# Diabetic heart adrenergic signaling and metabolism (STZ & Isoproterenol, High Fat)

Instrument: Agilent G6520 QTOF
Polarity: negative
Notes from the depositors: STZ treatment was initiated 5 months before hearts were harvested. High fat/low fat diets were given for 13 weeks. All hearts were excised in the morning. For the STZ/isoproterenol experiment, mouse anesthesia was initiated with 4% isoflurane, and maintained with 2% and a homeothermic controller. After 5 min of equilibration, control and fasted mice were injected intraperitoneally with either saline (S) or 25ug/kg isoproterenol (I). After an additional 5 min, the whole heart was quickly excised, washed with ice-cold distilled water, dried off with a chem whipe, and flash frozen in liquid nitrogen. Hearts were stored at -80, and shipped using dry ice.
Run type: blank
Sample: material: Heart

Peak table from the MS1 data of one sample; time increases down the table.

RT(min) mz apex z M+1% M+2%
0.23 654.529 1.4e3 - - -
0.38 443.109 1.4e3 - - -
0.48 780.534 1.4e3 - - -
0.53 873.603 1.5e3 - - -
0.91 331.251 1.5e3 1 25 -
0.93 872.601 2.2e3 - - -
1.03 819.589 2.0e3 - - -
1.29 959.939 1.4e3 - - -
1.44 870.629 1.4e3 - - -
1.46 211.068 1.5e3 - - -
1.47 681.545 1.5e3 - - -
1.51 872.622 1.4e3 1 75 -
1.52 654.535 4.2e3 1 50 -
1.52 869.642 1.9e3 - - -
1.52 821.592 1.4e3 - - -
1.54 680.548 3.1e3 - - -
1.57 847.603 2.1e3 - - -
1.57 820.583 1.4e3 - - -
1.61 445.170 1.7e3 - - -
1.62 176.036 1.4e3 - - -
1.64 228.920 2.0e3 - - -
1.64 138.933 1.5e3 - - -
1.64 198.883 1.4e3 - - -
1.66 188.929 4.9e3 - - -
1.66 345.075 3.0e3 - - -
1.66 246.886 2.3e3 - - -
1.66 274.041 2.1e3 - - -
1.66 347.073 1.4e3 - - -
1.67 180.918 1.8e3 - - -
1.71 204.903 1.9e3 - - -
1.71 249.025 1.4e3 - - -
1.72 247.030 3.2e3 - - -
1.72 232.913 2.2e3 - - -
1.74 116.960 2.1e3 - - -
1.76 141.008 4.4e3 - - -
1.81 195.800 1.4e3 - - -
1.86 491.210 6.0e3 - - -
1.86 515.209 3.0e3 - - -
1.86 453.185 2.9e3 - - -
1.86 484.235 1.9e3 - - -
1.86 447.186 1.9e3 - - -
1.86 470.219 1.4e3 - - -
1.87 481.206 5.8e3 - - -
1.87 469.202 3.5e3 - - -
1.87 446.183 2.8e3 - - -
1.87 612.259 1.8e3 - - -
1.89 491.206 5.0e3 - - -
1.89 526.292 3.9e3 1 43 -
1.89 517.215 2.9e3 - - -
1.89 479.199 2.5e3 - - -
1.89 478.276 2.2e3 - - -
1.89 519.200 1.8e3 - - -
1.89 543.285 1.7e3 - - -
1.89 630.318 1.4e3 1 52 -
1.91 518.301 5.7e3 1 38 -
1.91 157.114 5.1e3 - - -
1.91 606.319 4.3e3 - - -
1.91 415.287 3.1e3 - - -
1.91 942.550 2.3e3 - - -
1.91 507.192 2.0e3 - - -
1.91 600.303 1.8e3 1 55 -
1.91 124.994 1.7e3 - - -
1.91 976.532 1.6e3 1 48 -
1.92 493.192 6.0e3 - - -
1.92 460.239 4.6e3 - - -
1.92 540.309 4.3e3 - - -
1.92 952.535 3.2e3 1 58 -
1.92 626.323 2.9e3 1 48 -
1.92 503.271 2.5e3 - - -
1.92 381.190 2.1e3 - - -
1.92 462.253 2.0e3 - - -
1.92 954.548 1.9e3 1 66 -
1.92 507.304 1.9e3 - - -
1.92 516.262 1.8e3 - - -
1.92 419.236 1.5e3 - - -
1.92 950.518 1.5e3 1 52 -
1.92 636.296 1.5e3 - - -
1.92 224.053 1.5e3 - - -
1.92 1074.618 1.4e3 - - -
1.92 466.268 1.4e3 - - -
1.94 928.537 6.0e3 1 55 -
1.94 506.303 5.8e3 1 35 -
1.94 468.228 5.4e3 - - -
1.94 313.107 5.0e3 - - -
1.94 479.281 4.2e3 - - -
1.94 1049.612 3.4e3 1 61 69
1.94 180.009 3.1e3 - - -
1.94 930.550 3.1e3 1 48 21
1.94 458.221 2.9e3 - - -
1.94 421.208 2.6e3 - - -
1.94 223.066 2.6e3 - - -
1.94 614.275 2.3e3 1 45 -
1.94 447.194 2.1e3 - - -
1.94 280.223 2.1e3 - - -
1.94 585.324 1.9e3 - - -
1.94 488.257 1.7e3 - - -
1.94 527.285 1.6e3 - - -
1.94 926.519 1.5e3 1 64 -
1.96 505.275 5.0e3 - - -
1.96 542.298 3.6e3 - - -
